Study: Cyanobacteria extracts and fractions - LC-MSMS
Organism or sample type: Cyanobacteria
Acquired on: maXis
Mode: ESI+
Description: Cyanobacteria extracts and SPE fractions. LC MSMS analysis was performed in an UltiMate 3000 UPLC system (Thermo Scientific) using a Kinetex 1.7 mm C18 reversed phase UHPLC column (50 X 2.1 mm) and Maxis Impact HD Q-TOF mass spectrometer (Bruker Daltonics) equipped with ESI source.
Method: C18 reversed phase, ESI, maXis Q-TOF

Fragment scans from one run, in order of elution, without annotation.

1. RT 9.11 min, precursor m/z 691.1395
691.1393 <999>
357.0587 <80>
223.0457 <64>
355.0604 <54>
299.0509 <50>
301.0471 <46>
300.0502 <39>
356.0617 <38>
225.0404 <37>
224.0462 <27>
358.0605 <20>
431.0812 <20>
281.0367 <19>
284.9960 <17>
283.0353 <16>
373.0894 <16>
226.0255 <16>
227.0223 <15>

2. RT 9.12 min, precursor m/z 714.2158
355.0601 <999>
299.0493 <316>
223.0446 <257>
356.0611 <224>
371.0915 <198>
357.0575 <162>
359.0190 <162>
429.0842 <160>
194.9821 <155>
300.0511 <129>
225.0273 <123>
711.1752 <115>
281.0365 <114>
284.9933 <111>
297.0677 <100>
184.0517 <83>
712.1765 <82>
224.0455 <78>

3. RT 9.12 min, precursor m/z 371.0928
284.9958 <999>
266.9867 <545>
299.0486 <369>
268.9673 <306>
285.9957 <298>
281.0382 <201>
286.9954 <166>
73.0103 <150>
149.0187 <115>
355.0602 <112>
303.0105 <105>
300.0466 <104>
169.0136 <88>
269.9618 <73>
368.4238 <62>
184.8690 <61>
283.0180 <53>
91.0237 <52>

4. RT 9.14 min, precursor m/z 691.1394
691.1392 <999>
357.0589 <73>
223.0456 <65>
299.0494 <55>
355.0603 <54>
301.0474 <44>
356.0605 <41>
300.0495 <31>
225.0292 <28>
281.0381 <25>
224.0465 <23>
358.0596 <23>
431.0800 <19>
284.9966 <17>
283.0343 <17>
373.0894 <14>
286.9943 <14>
361.0171 <14>

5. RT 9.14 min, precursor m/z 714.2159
355.0616 <999>
299.0473 <381>
429.0842 <365>
359.0183 <311>
237.0624 <279>
223.0453 <270>
356.0615 <270>
371.0925 <201>
357.0583 <188>
360.0174 <183>
284.9977 <170>
430.0827 <140>
225.0256 <127>
281.0373 <126>
297.0677 <117>
431.0806 <114>
300.0488 <94>
184.0529 <90>

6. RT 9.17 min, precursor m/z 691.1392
691.1389 <999>
357.0584 <133>
355.0605 <85>
223.0454 <70>
299.0504 <66>
356.0606 <62>
301.0476 <59>
300.0495 <45>
225.0396 <36>
358.0591 <30>
224.0465 <29>
284.9979 <27>
373.0898 <26>
286.9938 <24>
281.0368 <23>
227.0226 <23>
283.0363 <19>
371.0922 <17>

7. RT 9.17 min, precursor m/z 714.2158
355.0607 <999>
237.0621 <810>
359.0184 <444>
299.0497 <384>
371.0916 <323>
429.0827 <322>
356.0612 <274>
284.9969 <241>
223.0459 <181>
341.0064 <164>
360.0198 <154>
430.0816 <146>
357.0567 <145>
238.0634 <138>
300.0504 <135>
281.0353 <131>
225.0257 <111>
342.0099 <94>

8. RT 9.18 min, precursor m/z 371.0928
284.9966 <999>
266.9827 <691>
299.0491 <500>
73.0100 <303>
268.9656 <260>
368.4211 <198>
303.0105 <193>
281.0402 <165>
355.0592 <148>
283.0110 <131>
300.0459 <115>
267.9838 <110>
149.0185 <99>
225.0257 <97>
250.9549 <89>
284.0114 <84>
286.9945 <74>
286.0213 <69>

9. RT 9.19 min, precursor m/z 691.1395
691.1383 <999>
357.0582 <96>
299.0500 <92>
355.0607 <79>
223.0469 <75>
301.0482 <71>
356.0619 <68>
300.0510 <45>
689.5107 <41>
225.0300 <40>
224.0475 <40>
281.0363 <35>
358.0611 <34>
431.0802 <32>
285.0005 <27>
226.0283 <27>
286.9930 <26>
227.0226 <23>

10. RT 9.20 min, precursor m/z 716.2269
355.0616 <999>
237.0629 <619>
359.0198 <494>
356.0623 <467>
299.0485 <430>
429.0821 <329>
194.9828 <297>
371.0919 <255>
284.9965 <241>
238.0621 <214>
360.0195 <207>
341.0088 <183>
430.0847 <159>
357.0555 <158>
300.0502 <135>
223.0465 <114>
239.0659 <112>
281.0388 <107>

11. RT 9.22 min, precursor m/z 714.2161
355.0616 <999>
359.0173 <455>
194.9819 <449>
299.0479 <366>
237.0626 <200>
341.0085 <199>
223.0444 <196>
184.0517 <180>
523.4651 <179>
311.0824 <178>
430.0890 <171>
356.0622 <154>
281.0382 <137>
357.0613 <132>
238.0656 <129>
147.0399 <127>
429.0813 <118>
239.0768 <111>

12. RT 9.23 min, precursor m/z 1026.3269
237.0623 <999>
238.0635 <193>
239.0613 <124>
311.0858 <53>
240.0644 <25>
355.0605 <23>
163.0381 <23>
312.0863 <21>
299.0487 <21>

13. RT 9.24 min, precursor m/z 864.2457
355.0609 <999>
474.9995 <807>
299.0497 <759>
550.0264 <629>
637.0840 <617>
149.0198 <572>
418.9900 <488>
221.0652 <481>
420.9896 <479>
359.0189 <474>
583.2499 <471>
534.9729 <461>
475.9969 <454>
225.0239 <447>
237.0657 <437>
489.0518 <395>
415.0307 <385>
281.0350 <380>

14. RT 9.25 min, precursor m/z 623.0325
623.0330 <999>
540.0046 <895>
477.9840 <370>
558.0152 <279>
475.9891 <226>
393.9626 <176>
413.9702 <159>
455.9823 <135>
237.0625 <131>
415.9662 <130>
331.9426 <123>
541.0079 <100>
289.9313 <80>
621.4534 <69>
351.9492 <66>
290.9135 <58>
287.9337 <56>
329.9473 <47>

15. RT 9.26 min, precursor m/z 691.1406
691.1395 <999>
689.1815 <781>
357.0590 <154>
223.0460 <138>
356.0580 <125>
300.0487 <99>
688.2339 <96>
299.0484 <94>
225.0239 <90>
360.0227 <85>
355.0614 <82>
281.0398 <74>
284.9940 <72>
301.0438 <64>
689.5044 <60>
688.5004 <59>
358.0529 <58>
216.9006 <52>

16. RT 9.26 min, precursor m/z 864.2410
355.0593 <999>
239.0775 <623>
359.0246 <572>
299.0493 <484>
583.2505 <467>
418.9839 <436>
474.9994 <374>
356.0663 <364>
415.0308 <364>
489.0526 <312>
237.0623 <309>
563.0749 <302>
564.0776 <296>
429.0799 <279>
149.0206 <278>
608.9960 <278>
550.0234 <266>
300.0432 <256>

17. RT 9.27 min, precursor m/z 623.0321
623.0319 <999>
540.0038 <856>
477.9845 <398>
558.0139 <361>
393.9624 <235>
475.9882 <204>
455.9833 <184>
415.9669 <148>
237.0630 <132>
413.9710 <128>
541.0082 <105>
289.9309 <97>
331.9434 <95>
351.9491 <70>
291.9250 <54>
353.9448 <51>
395.9602 <51>
125.9629 <50>

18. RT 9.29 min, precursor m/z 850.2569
355.0607 <999>
371.0933 <365>
356.0607 <353>
299.0486 <313>
359.0194 <299>
429.0824 <253>
223.0448 <190>
357.0595 <188>
284.9964 <167>
372.0937 <142>
430.0830 <108>
445.1145 <100>
281.0380 <100>
360.0192 <95>
341.0085 <92>
300.0493 <90>
373.0848 <86>
297.0690 <75>

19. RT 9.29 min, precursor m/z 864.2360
355.0609 <999>
299.0508 <655>
861.2076 <553>
237.0607 <522>
475.0001 <481>
356.0591 <403>
429.0818 <395>
223.0437 <380>
415.0291 <313>
167.0322 <311>
430.0821 <302>
371.0921 <297>
489.0506 <284>
563.0675 <279>
300.0492 <277>
359.0261 <277>
239.0769 <267>
419.9868 <252>

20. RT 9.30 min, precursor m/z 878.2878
541.1193 <999>
542.1198 <470>
467.0979 <435>
355.0591 <380>
359.0459 <373>
543.1163 <333>
433.0695 <302>
544.1165 <197>
468.0994 <192>
299.0502 <153>
356.0630 <145>
434.0687 <133>
360.0457 <133>
429.0777 <117>
615.1373 <103>
239.0793 <100>
284.9958 <95>
221.0668 <92>

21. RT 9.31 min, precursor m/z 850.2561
355.0605 <999>
371.0926 <361>
356.0608 <340>
299.0491 <301>
359.0192 <299>
429.0834 <250>
223.0459 <196>
357.0583 <190>
284.9961 <148>
372.0930 <134>
430.0832 <120>
445.1135 <107>
281.0370 <97>
341.0067 <96>
360.0194 <92>
373.0865 <83>
297.0697 <82>
300.0504 <82>

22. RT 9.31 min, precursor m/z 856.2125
856.2131 <999>
357.0590 <177>
355.0607 <160>
356.0608 <145>
358.0590 <80>
299.0485 <69>
373.0910 <60>
361.0181 <55>
359.0197 <54>
371.0927 <53>
284.9954 <52>
223.0461 <51>
301.0478 <45>
431.0814 <45>
300.0509 <44>
372.0931 <40>
360.0184 <38>
430.0847 <37>

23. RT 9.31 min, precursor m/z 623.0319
623.0317 <999>
540.0038 <955>
477.9855 <389>
558.0141 <353>
475.9896 <211>
455.9824 <203>
393.9630 <172>
415.9660 <134>
237.0631 <120>
541.0073 <112>
413.9668 <102>
351.9519 <95>
331.9446 <88>
457.9813 <59>
478.9861 <59>
353.9465 <58>
289.9306 <54>
329.9465 <46>

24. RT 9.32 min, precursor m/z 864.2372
861.2107 <999>
862.2080 <476>
860.2121 <424>
355.0609 <321>
149.0203 <166>
299.0521 <158>
237.0630 <157>
359.0255 <149>
167.0332 <132>
429.0801 <128>
693.4731 <118>
637.0922 <118>
223.0477 <112>
489.0533 <105>
239.0782 <103>
476.0009 <99>
415.0339 <93>
300.0526 <89>

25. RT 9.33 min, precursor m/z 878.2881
541.1198 <999>
542.1198 <420>
543.1187 <381>
433.0712 <378>
467.0982 <363>
359.0475 <311>
355.0600 <252>
299.0485 <125>
371.0936 <109>
434.0708 <107>
356.0597 <106>
469.0934 <100>
615.1441 <98>
468.0992 <95>
544.1186 <92>
360.0460 <74>
435.0673 <73>
284.9969 <66>

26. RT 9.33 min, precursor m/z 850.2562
355.0604 <999>
356.0613 <320>
371.0926 <316>
359.0193 <294>
299.0496 <291>
429.0828 <249>
223.0455 <202>
357.0587 <184>
284.9965 <166>
372.0930 <112>
430.0836 <103>
445.1146 <96>
341.0080 <96>
300.0497 <92>
360.0195 <92>
281.0374 <87>
297.0699 <69>
225.0265 <68>

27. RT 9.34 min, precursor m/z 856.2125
856.2120 <999>
357.0582 <230>
355.0605 <189>
356.0601 <184>
358.0593 <108>
359.0204 <89>
299.0495 <84>
361.0177 <82>
223.0451 <79>
300.0495 <72>
372.0932 <66>
301.0479 <65>
284.9962 <62>
373.0892 <62>
360.0219 <59>
431.0825 <52>
371.0924 <48>
429.0822 <42>

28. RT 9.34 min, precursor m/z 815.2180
355.0614 <999>
299.0480 <452>
239.0776 <402>
356.0617 <386>
415.0302 <295>
359.0190 <250>
357.0628 <236>
221.0667 <228>
281.0375 <216>
284.9960 <202>
225.0240 <187>
149.0197 <180>
341.0059 <162>
360.0204 <119>
301.0453 <114>
240.0780 <107>
167.0313 <101>
418.9866 <100>

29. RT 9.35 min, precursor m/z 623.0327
623.0303 <999>
540.0045 <908>
477.9849 <358>
558.0126 <315>
475.9910 <218>
393.9648 <208>
237.0609 <174>
455.9826 <170>
415.9671 <129>
413.9705 <128>
541.0084 <112>
351.9525 <85>
289.9305 <73>
331.9417 <70>
621.4487 <60>
269.9225 <59>
287.9317 <58>
457.9766 <53>

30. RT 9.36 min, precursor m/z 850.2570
355.0596 <999>
299.0499 <399>
371.0912 <348>
359.0201 <346>
356.0604 <342>
429.0836 <245>
223.0451 <188>
357.0558 <184>
360.0206 <140>
430.0829 <136>
284.9972 <130>
281.0350 <117>
341.0091 <116>
372.0933 <114>
300.0496 <112>
167.0334 <97>
361.0211 <92>
297.0703 <86>

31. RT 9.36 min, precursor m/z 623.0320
623.0318 <999>
540.0035 <992>
477.9843 <345>
558.0145 <324>
455.9809 <211>
475.9915 <208>
393.9619 <190>
237.0614 <173>
415.9657 <150>
331.9443 <144>
413.9683 <130>
541.0047 <121>
351.9514 <96>
289.9335 <88>
353.9446 <58>
291.9254 <53>
457.9807 <51>
621.4467 <47>

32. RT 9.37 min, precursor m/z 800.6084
800.6082 <999>
104.0759 <149>
132.0744 <107>
184.0506 <29>
167.0330 <28>
299.0474 <26>
178.0850 <24>
355.0658 <22>
419.9911 <20>
359.0200 <19>
475.0053 <18>
797.2182 <18>
239.0753 <18>
798.1938 <16>
549.0193 <15>
476.0042 <15>
237.0585 <14>
472.3631 <14>

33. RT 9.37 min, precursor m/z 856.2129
856.2126 <999>
355.0614 <139>
357.0583 <107>
853.2550 <103>
356.0593 <92>
854.2466 <80>
299.0496 <77>
358.0642 <67>
360.0187 <61>
301.0467 <57>
223.0428 <55>
359.0157 <53>
300.0507 <42>
221.0650 <37>
184.0523 <34>
373.0919 <33>
361.0191 <33>
362.0165 <33>

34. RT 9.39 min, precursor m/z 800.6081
800.6082 <999>
104.0760 <159>
132.0748 <73>
299.0457 <28>
355.0623 <28>
474.9990 <28>
400.9769 <25>
415.0257 <23>
239.0775 <23>
178.0852 <19>
797.1791 <19>
798.1925 <17>
184.0513 <16>
359.0247 <15>
281.0349 <13>
544.3578 <13>
300.0478 <13>
798.2396 <12>

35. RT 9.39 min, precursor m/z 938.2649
355.0592 <999>
237.0634 <665>
429.0812 <435>
371.0926 <429>
356.0629 <421>
299.0496 <350>
359.0203 <338>
357.0598 <229>
239.0759 <197>
430.0871 <190>
415.0339 <184>
223.0454 <181>
445.1159 <164>
285.0003 <153>
341.0089 <141>
281.0349 <140>
867.5372 <129>
360.0178 <128>

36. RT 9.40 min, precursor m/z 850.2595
355.0606 <999>
359.0199 <280>
356.0599 <262>
429.0831 <249>
299.0469 <244>
371.0916 <223>
281.0355 <201>
223.0449 <184>
430.0819 <160>
284.9957 <143>
341.0059 <120>
357.0590 <119>
300.0470 <114>
360.0212 <113>
445.1142 <95>
431.0830 <75>
297.0706 <74>
167.0326 <73>

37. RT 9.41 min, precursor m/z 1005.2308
1005.2304 <999>
355.0622 <122>
357.0578 <68>
356.0605 <63>
299.0502 <58>
223.0451 <46>
429.0818 <41>
359.0231 <34>
225.0418 <32>
372.0937 <31>
300.0481 <30>
360.0181 <27>
430.0834 <27>
371.0924 <25>
431.0803 <24>
224.0471 <24>
301.0446 <21>
284.9969 <20>

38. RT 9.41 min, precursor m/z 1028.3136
237.0621 <999>
238.0638 <245>
239.0605 <138>
311.0869 <80>
355.0614 <66>
371.0912 <35>
312.0875 <33>
240.0627 <29>
429.0829 <29>
356.0591 <28>
299.0497 <25>
181.0498 <25>
223.0481 <22>

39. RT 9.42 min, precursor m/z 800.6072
800.6078 <999>
104.0767 <175>
429.0818 <80>
132.0750 <73>
355.0593 <41>
359.0227 <30>
430.0901 <25>
798.1844 <24>
178.0852 <20>
105.0824 <20>
474.9942 <19>
416.0322 <18>
415.0329 <18>
797.1801 <16>
797.2204 <16>
489.0516 <14>
418.9935 <14>
797.5424 <14>

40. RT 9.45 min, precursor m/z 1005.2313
1005.2286 <999>
355.0632 <95>
1003.2910 <82>
223.0476 <73>
356.0645 <58>
1003.2214 <58>
299.0515 <57>
867.5291 <48>
357.0670 <43>
1002.3168 <38>
946.2352 <34>
868.5181 <32>
358.0567 <29>
947.2315 <28>
943.2596 <27>
359.0176 <25>
431.0837 <25>
944.2521 <25>

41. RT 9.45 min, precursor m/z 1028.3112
237.0619 <999>
238.0632 <223>
239.0610 <102>
311.0866 <97>
163.0352 <27>
355.0573 <26>
181.0498 <23>
371.0940 <20>

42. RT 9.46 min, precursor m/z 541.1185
541.1186 <999>
301.0459 <51>
300.0506 <28>
299.0495 <27>
283.0364 <22>
149.0190 <18>
302.0458 <15>
282.0372 <13>
281.0395 <13>
167.0310 <13>
346.9645 <12>
417.0260 <11>
225.0252 <9>
147.0403 <9>
151.0171 <7>
361.0205 <6>
169.0308 <6>
227.0241 <6>

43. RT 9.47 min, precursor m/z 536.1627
299.0484 <999>
281.0370 <383>
167.0322 <322>
149.0195 <286>
300.0500 <283>
344.9661 <268>
415.0293 <242>
147.0410 <178>
359.0198 <166>
301.0471 <147>
239.0778 <127>
225.0263 <98>
416.0321 <93>
282.0384 <91>
326.9567 <90>
223.0453 <86>
345.9714 <82>
73.0106 <72>

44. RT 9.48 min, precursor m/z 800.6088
800.6072 <999>
104.0755 <184>
132.0737 <97>
239.0793 <48>
299.0476 <42>
355.0621 <39>
415.0356 <33>
149.0192 <29>
549.0194 <29>
797.2275 <27>
184.0494 <26>
475.0014 <24>
341.0090 <23>
167.0353 <23>
472.3664 <21>
300.0496 <20>
225.0237 <20>
400.9757 <20>

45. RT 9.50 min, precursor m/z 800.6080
800.6090 <999>
104.0759 <164>
132.0739 <60>
418.9869 <47>
299.0482 <34>
149.0209 <33>
239.0807 <31>
355.0641 <28>
475.0009 <24>
167.0313 <23>
359.0226 <23>
178.0836 <22>
415.0290 <21>
311.0895 <20>
564.0695 <19>
86.0632 <18>
565.0562 <18>
147.0392 <18>

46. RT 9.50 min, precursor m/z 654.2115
237.0613 <999>
654.2146 <146>
355.0575 <116>
651.4525 <68>
239.0646 <66>
238.0571 <62>
360.0240 <60>
475.0002 <58>
73.0107 <56>
167.0337 <53>
652.4493 <52>
418.9803 <51>
593.4092 <50>
163.0337 <46>

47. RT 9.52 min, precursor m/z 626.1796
355.0604 <999>
237.0621 <400>
356.0618 <347>
623.0298 <249>
299.0488 <239>
239.0776 <208>
284.9958 <190>
357.0579 <165>
221.0666 <101>
418.9880 <90>
371.0575 <88>
167.0319 <85>
281.0374 <84>
300.0489 <76>
149.0204 <73>
238.0631 <69>
400.9788 <64>
415.0312 <57>

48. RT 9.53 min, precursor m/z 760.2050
355.0604 <999>
299.0494 <557>
223.0455 <513>
356.0606 <349>
371.0927 <310>
359.0196 <249>
429.0823 <214>
225.0252 <193>
281.0378 <183>
297.0693 <157>
357.0588 <156>
284.9964 <155>
300.0479 <124>
372.0948 <109>
224.0462 <102>
360.0199 <89>
301.0474 <85>
430.0857 <84>

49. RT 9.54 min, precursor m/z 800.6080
800.6072 <999>
104.0754 <139>
132.0736 <66>
415.0342 <40>
489.0572 <39>
299.0510 <37>
184.0517 <34>
355.0588 <32>
474.9971 <30>
149.0209 <25>
418.9886 <25>
563.0668 <23>
311.0829 <23>
544.3640 <21>
429.0801 <20>
472.3570 <20>
593.1240 <20>
459.2495 <19>

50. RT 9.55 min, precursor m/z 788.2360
355.0606 <999>
371.0915 <406>
299.0477 <384>
223.0450 <382>
356.0610 <338>
357.0592 <269>
359.0180 <250>
788.2361 <234>
418.9878 <230>
415.0295 <173>
149.0182 <170>
429.0863 <160>
225.0300 <148>
430.0833 <145>
184.0499 <140>
239.0833 <132>
785.1880 <109>
489.0504 <99>

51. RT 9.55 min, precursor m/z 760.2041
355.0602 <999>
299.0493 <570>
223.0454 <522>
356.0608 <354>
371.0920 <351>
359.0198 <249>
429.0823 <220>
357.0592 <200>
284.9966 <195>
225.0259 <181>
281.0371 <172>
300.0496 <160>
297.0690 <141>
372.0931 <140>
224.0459 <113>
430.0836 <105>
341.0073 <90>
373.0837 <83>

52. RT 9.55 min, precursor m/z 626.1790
623.0327 <999>
355.0607 <483>
624.0284 <280>
237.0624 <202>
356.0620 <141>
541.0071 <134>
284.9969 <125>
357.0598 <98>
299.0524 <92>
622.0331 <88>
238.0647 <87>
281.0359 <71>
540.0020 <65>
239.0743 <59>
149.0197 <58>
301.0536 <54>
167.0333 <46>
221.0648 <45>

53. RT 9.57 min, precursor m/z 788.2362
355.0599 <999>
356.0620 <452>
371.0920 <440>
299.0490 <373>
223.0451 <345>
788.2352 <247>
357.0570 <217>
372.0900 <197>
429.0859 <194>
359.0202 <184>
281.0370 <164>
284.9950 <138>
225.0268 <131>
300.0493 <115>
373.0906 <112>
430.0829 <98>
341.0106 <86>
167.0328 <81>

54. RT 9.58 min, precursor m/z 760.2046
355.0601 <999>
299.0493 <615>
223.0461 <544>
371.0927 <343>
356.0610 <327>
284.9963 <244>
357.0584 <221>
281.0380 <219>
225.0254 <217>
359.0192 <202>
429.0829 <198>
300.0497 <153>
297.0688 <134>
224.0462 <118>
372.0949 <115>
301.0472 <99>
430.0839 <92>
373.0872 <91>

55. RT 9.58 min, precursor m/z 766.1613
766.1600 <999>
357.0587 <161>
356.0606 <127>
223.0451 <117>
355.0619 <98>
299.0513 <96>
301.0475 <90>
358.0584 <88>
300.0496 <66>
224.0469 <56>
225.0394 <55>
359.0549 <39>
373.0898 <38>
302.0472 <36>
374.0901 <34>
371.0948 <34>
184.0506 <33>
281.0378 <33>

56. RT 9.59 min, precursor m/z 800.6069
800.6061 <999>
104.0758 <86>
563.0746 <59>
299.0460 <46>
359.0205 <38>
371.0870 <37>
132.0720 <36>
415.0268 <33>
797.1872 <31>
355.0584 <31>
223.0461 <29>
739.4486 <26>
239.0766 <26>
360.0254 <26>
178.0840 <24>
475.0029 <22>
400.9852 <21>
798.1581 <21>

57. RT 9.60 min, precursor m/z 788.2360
355.0604 <999>
371.0929 <476>
299.0490 <384>
356.0610 <355>
223.0450 <291>
429.0823 <220>
357.0615 <215>
372.0927 <211>
284.9953 <206>
359.0204 <160>
788.2350 <153>
225.0269 <125>
300.0506 <117>
297.0690 <102>
281.0383 <94>
373.0871 <89>
224.0454 <85>
430.0825 <66>

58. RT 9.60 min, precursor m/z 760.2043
355.0603 <999>
299.0493 <587>
223.0455 <554>
356.0609 <378>
371.0919 <360>
357.0585 <209>
284.9965 <209>
281.0375 <205>
429.0822 <204>
225.0262 <198>
359.0195 <186>
300.0501 <169>
297.0693 <145>
224.0464 <139>
372.0931 <123>
301.0474 <86>
430.0832 <83>
373.0865 <79>

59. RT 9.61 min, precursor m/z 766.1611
766.1603 <999>
357.0586 <120>
356.0606 <91>
355.0602 <73>
358.0588 <71>
223.0460 <70>
299.0490 <65>
301.0464 <57>
225.0409 <50>
300.0508 <45>
373.0908 <36>
224.0459 <36>
372.0922 <29>
284.9969 <29>
302.0493 <27>
286.9941 <27>
374.0902 <26>
281.0370 <26>

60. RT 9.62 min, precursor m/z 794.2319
355.0607 <999>
356.0599 <877>
357.0588 <735>
299.0497 <587>
237.0630 <486>
358.0574 <479>
301.0466 <407>
373.0898 <375>
359.0215 <346>
791.2299 <335>
360.0166 <305>
371.0908 <305>
300.0499 <299>
372.0915 <278>
430.0794 <275>
284.9954 <256>
223.0457 <248>
374.0893 <218>

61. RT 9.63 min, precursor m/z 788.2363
355.0605 <999>
299.0497 <412>
371.0915 <410>
356.0606 <338>
223.0456 <290>
359.0201 <249>
429.0829 <227>
284.9958 <206>
357.0592 <188>
237.0636 <186>
281.0381 <175>
372.0938 <155>
300.0513 <141>
788.2347 <138>
225.0275 <125>
297.0682 <108>
430.0825 <106>
360.0213 <99>

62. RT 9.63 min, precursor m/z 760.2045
355.0603 <999>
299.0491 <570>
223.0455 <549>
356.0610 <349>
371.0924 <326>
284.9962 <229>
225.0259 <203>
359.0193 <195>
357.0587 <193>
281.0375 <193>
429.0815 <182>
300.0497 <149>
372.0934 <117>
297.0701 <116>
224.0466 <112>
430.0835 <84>
301.0466 <78>
373.0822 <75>

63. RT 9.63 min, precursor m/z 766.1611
766.1604 <999>
357.0584 <165>
356.0602 <124>
223.0459 <106>
355.0596 <101>
358.0569 <92>
301.0464 <82>
299.0505 <63>
373.0898 <55>
300.0513 <52>
225.0408 <49>
224.0457 <47>
284.9955 <44>
359.0565 <39>
286.9946 <34>
432.0824 <33>
371.0918 <33>
302.0497 <31>

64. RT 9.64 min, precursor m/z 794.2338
355.0605 <999>
237.0621 <864>
356.0603 <736>
357.0575 <591>
299.0487 <512>
359.0183 <443>
238.0636 <401>
360.0194 <361>
372.0922 <299>
284.9962 <278>
361.0171 <275>
300.0502 <262>
301.0475 <256>
371.0938 <254>
239.0620 <237>
429.0823 <228>
281.0383 <226>
373.0890 <216>

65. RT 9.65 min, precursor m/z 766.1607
766.1605 <999>
357.0595 <139>
299.0501 <80>
356.0621 <80>
355.0597 <77>
358.0593 <67>
301.0480 <64>
223.0447 <62>
184.0527 <56>
225.0423 <55>
373.0905 <42>
359.0562 <35>
224.0459 <32>
300.0501 <31>
361.0177 <27>
198.9525 <26>
285.9958 <25>
359.0182 <24>

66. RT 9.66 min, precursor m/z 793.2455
355.0604 <999>
237.0629 <749>
299.0486 <497>
359.0197 <394>
356.0621 <359>
371.0922 <298>
429.0816 <247>
357.0598 <236>
284.9966 <193>
223.0456 <183>
238.0631 <165>
300.0494 <158>
281.0364 <142>
225.0252 <139>
341.0084 <139>
360.0185 <136>
430.0837 <124>
372.0935 <116>

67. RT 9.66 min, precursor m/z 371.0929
284.9955 <999>
266.9842 <408>
268.9639 <316>
299.0524 <296>
303.0050 <143>
73.0108 <136>
286.9936 <117>
285.9941 <112>
267.9843 <106>
283.0194 <102>
281.0401 <98>
270.9565 <83>
91.0228 <75>
167.0297 <74>
248.9634 <67>
368.4140 <67>
355.0609 <65>
269.9663 <61>

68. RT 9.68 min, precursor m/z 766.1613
766.1607 <999>
357.0585 <127>
355.0607 <110>
356.0624 <97>
223.0463 <85>
299.0489 <84>
358.0586 <62>
225.0388 <59>
198.9537 <59>
301.0482 <54>
184.0526 <51>
300.0511 <43>
373.0887 <43>
224.0476 <42>
763.1971 <41>
764.1968 <35>
281.0395 <30>
359.0572 <29>

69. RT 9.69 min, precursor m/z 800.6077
800.6036 <999>
355.0619 <107>
104.0747 <104>
132.0743 <98>
359.0174 <54>
400.9734 <54>
476.9907 <51>
797.2327 <48>
489.0548 <45>
798.2022 <44>
281.0349 <40>
474.9974 <39>
418.9928 <37>
356.0594 <37>
184.0504 <36>
563.0684 <34>
133.0793 <34>
147.0423 <33>

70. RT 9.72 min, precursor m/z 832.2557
355.0597 <999>
299.0497 <529>
356.0590 <407>
239.0773 <344>
415.0330 <268>
357.0629 <203>
281.0375 <202>
359.0207 <192>
765.4695 <169>
221.0665 <165>
474.9934 <156>
418.9883 <128>
563.0743 <126>
489.0505 <121>
167.0310 <120>
240.0812 <120>
476.0039 <113>
430.0825 <105>

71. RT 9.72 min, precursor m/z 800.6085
800.6072 <999>
104.0752 <154>
355.0602 <123>
797.2071 <112>
415.0316 <109>
299.0499 <87>
418.9872 <82>
167.0326 <77>
489.0501 <74>
798.2111 <68>
475.0009 <60>
475.9999 <48>
132.0762 <43>
356.0597 <42>
491.0565 <38>
563.0723 <38>
541.1194 <37>
359.0122 <34>

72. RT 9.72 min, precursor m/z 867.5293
867.5294 <999>
645.5437 <96>
583.2482 <95>
865.2453 <85>
865.2851 <77>
611.2827 <62>
864.2853 <42>
415.0280 <35>
239.0779 <35>
646.5449 <32>
864.2285 <30>
270.9728 <30>
355.0515 <26>
536.9606 <25>
475.9993 <24>
489.0475 <20>
428.9550 <19>
864.6384 <17>

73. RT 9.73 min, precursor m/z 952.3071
541.1197 <999>
433.0696 <585>
542.1177 <579>
467.0979 <427>
543.1174 <387>
615.1404 <278>
355.0586 <196>
949.2277 <194>
434.0713 <190>
544.1171 <165>
359.0180 <160>
359.0480 <132>
299.0504 <130>
468.1002 <116>
507.0883 <111>
616.1489 <111>
950.2192 <110>
221.0660 <102>

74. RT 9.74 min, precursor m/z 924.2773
355.0603 <999>
371.0914 <449>
429.0826 <344>
356.0610 <330>
299.0487 <292>
359.0197 <290>
357.0599 <226>
372.0937 <183>
223.0460 <182>
430.0821 <160>
445.1152 <138>
360.0186 <114>
284.9966 <113>
373.0863 <107>
281.0366 <98>
341.0080 <81>
297.0698 <81>
431.0785 <72>
